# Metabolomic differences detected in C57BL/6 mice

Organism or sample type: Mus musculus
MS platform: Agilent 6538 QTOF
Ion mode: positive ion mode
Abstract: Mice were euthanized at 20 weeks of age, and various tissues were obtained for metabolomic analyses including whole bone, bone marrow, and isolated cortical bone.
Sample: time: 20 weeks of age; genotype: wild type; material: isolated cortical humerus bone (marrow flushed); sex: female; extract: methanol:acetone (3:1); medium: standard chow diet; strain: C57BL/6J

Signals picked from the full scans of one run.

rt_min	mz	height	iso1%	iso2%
7.30	386.757	3.4e3	-	-
7.30	792.543	2.5e3	-	-
7.30	161.101	1.8e3	-	-
7.30	812.533	1.7e3	-	-
7.30	385.772	1.6e3	-	-
7.30	161.977	1.5e3	-	-
7.30	230.092	1.5e3	-	-
7.30	463.761	1.4e3	-	-
7.30	838.683	1.3e3	-	-
7.32	115.975	6.3e3	-	-
7.32	178.884	4.2e3	-	-
7.32	232.886	2.5e3	-	-
7.32	413.806	2.4e3	-	-
7.32	126.089	2.1e3	-	-
7.32	129.933	2.0e3	-	-
7.32	138.965	1.8e3	-	-
7.32	526.306	1.7e3	-	-
7.32	414.747	1.6e3	-	-
7.32	106.062	1.3e3	-	-
7.34	648.352	7.6e3	81	-
7.34	139.104	3.7e3	-	-
7.34	439.900	3.1e3	-	-
7.34	645.875	2.4e3	-	-
7.34	655.340	1.9e3	88	-
7.34	159.965	1.6e3	-	-
7.34	834.585	1.6e3	-	-
7.34	400.772	1.5e3	-	-
7.34	196.855	1.3e3	-	-
7.36	221.874	3.0e3	-	-
7.36	655.349	2.1e3	78	-
7.36	206.885	1.8e3	-	-
7.36	324.886	1.6e3	-	-
7.39	142.974	5.9e3	-	-
7.39	217.103	4.1e3	-	-
7.39	272.873	2.1e3	-	-
7.39	837.676	1.6e3	-	-
7.39	245.095	1.5e3	-	-
7.39	435.309	1.3e3	-	-
7.41	182.958	1.9e3	-	-
7.41	163.966	1.8e3	-	-
